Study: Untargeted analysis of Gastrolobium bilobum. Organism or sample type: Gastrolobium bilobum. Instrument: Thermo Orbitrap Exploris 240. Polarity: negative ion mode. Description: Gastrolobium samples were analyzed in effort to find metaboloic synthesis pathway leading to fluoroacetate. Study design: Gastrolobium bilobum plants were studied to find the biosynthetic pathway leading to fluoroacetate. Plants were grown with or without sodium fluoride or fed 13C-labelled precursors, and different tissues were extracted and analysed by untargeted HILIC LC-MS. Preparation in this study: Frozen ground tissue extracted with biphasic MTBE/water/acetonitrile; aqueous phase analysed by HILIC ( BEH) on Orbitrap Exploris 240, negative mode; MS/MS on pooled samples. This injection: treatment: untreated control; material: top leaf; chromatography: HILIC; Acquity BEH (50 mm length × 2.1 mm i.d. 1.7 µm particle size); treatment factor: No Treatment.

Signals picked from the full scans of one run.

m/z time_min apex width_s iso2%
188.888 1.91 6.7e4 2 -
144.894 1.91 6.6e4 3 -
184.890 1.91 6.1e4 1 -
285.909 1.91 6.0e4 10 -
328.904 1.91 5.5e4 5 -
325.114 1.91 5.1e4 2 -
125.024 1.91 1.9e5 1 -
237.025 1.91 1.6e5 2 -
168.989 1.91 1.5e5 2 -
340.125 1.91 1.3e5 1 -
281.062 1.91 9.2e4 1 -
144.992 1.91 8.4e4 6 -
147.030 1.91 8.2e4 3 -
220.083 1.91 2.2e5 1 -
190.888 1.91 1.2e5 1 -
367.906 1.91 8.0e4 3 -
121.039 1.91 5.1e4 4 -
394.891 1.91 4.7e5 5 -
400.909 1.91 2.0e5 5 -
462.878 1.91 1.8e5 5 -
536.884 1.91 1.2e5 2 -
537.146 1.91 9.4e4 1 -
195.051 1.91 7.8e4 1 -
374.907 1.91 6.4e4 1 -
93.021 1.92 1.8e5 1 -
468.897 1.92 1.4e5 2 -
530.866 1.92 1.0e5 1 -
227.054 1.92 1.0e5 2 -
66.010 1.92 9.1e4 3 -
442.894 1.92 8.3e4 1 -
604.871 1.92 6.2e4 1 -
71.014 1.92 3.8e5 1 -
656.885 1.92 2.8e5 1 -
190.842 1.92 1.1e5 11 -
598.853 1.92 5.7e4 1 -
588.898 1.92 5.3e5 2 -
724.873 1.92 2.0e5 1 -
690.879 1.92 1.9e5 1 -
758.866 1.92 8.9e4 1 -
792.860 1.93 9.0e4 1 -
245.093 1.93 7.4e4 1 -
91.024 1.93 6.1e4 2 -
826.851 1.93 5.9e4 1 -
453.926 1.93 1.1e5 2 -
192.841 1.93 5.2e4 9 -
230.970 1.93 1.2e5 4 -
293.124 1.93 7.2e4 2 -
329.088 1.94 7.9e4 2 -
507.136 1.94 7.1e4 2 -
323.135 1.94 6.1e4 2 -
377.008 1.94 1.2e5 1 -
267.092 1.94 1.0e5 1 -
580.970 1.94 6.7e4 2 -
234.984 1.94 6.6e4 1 -
187.109 1.94 5.8e4 2 -
370.959 1.94 5.8e4 2 -
232.986 1.94 5.6e4 2 -
59.014 1.94 5.2e5 2 -
215.033 1.94 3.7e5 2 -
241.033 1.94 2.4e5 2 -
512.983 1.94 1.0e5 2 -
172.062 1.94 7.2e4 2 -
146.035 1.94 5.6e4 2 -
188.056 1.94 5.1e4 1 -
181.072 1.94 4.8e5 1 -
227.077 1.94 1.9e5 2 -
309.020 1.94 1.9e5 2 -
305.018 1.94 1.5e5 2 -
371.120 1.94 1.3e5 2 -
175.025 1.94 1.2e5 1 -
302.971 1.94 7.4e4 2 -
205.072 1.94 5.8e4 1 -
133.051 1.94 5.7e4 2 -
207.051 1.95 5.0e5 1 -
219.051 1.95 1.4e5 1 -
297.119 1.95 1.3e5 1 -
157.026 1.95 1.2e5 2 -
247.043 1.95 7.7e4 2 -
231.049 1.95 7.4e4 1 -
436.949 1.95 5.2e4 1 -
343.125 1.95 3.7e5 1 -
444.995 1.95 1.3e5 2 -
325.114 1.95 8.7e4 1 -
84.991 1.95 8.2e4 4 -
128.035 1.95 6.7e4 2 -
411.112 1.95 5.3e4 2 -
131.035 1.95 3.9e5 2 -
145.014 1.95 1.2e5 2 -
243.051 1.95 8.5e4 1 -
255.072 1.95 4.2e5 2 -
323.060 1.95 2.1e5 2 -
307.065 1.95 1.2e5 1 -
269.088 1.95 1.2e5 2 -
223.046 1.95 7.1e4 2 -
177.041 1.95 6.4e4 3 -
150.049 1.95 5.4e4 2 -
299.098 1.96 3.5e5 2 -
173.926 1.96 2.6e5 2 -
97.012 1.96 8.7e4 2 -
381.104 1.96 6.4e4 2 -
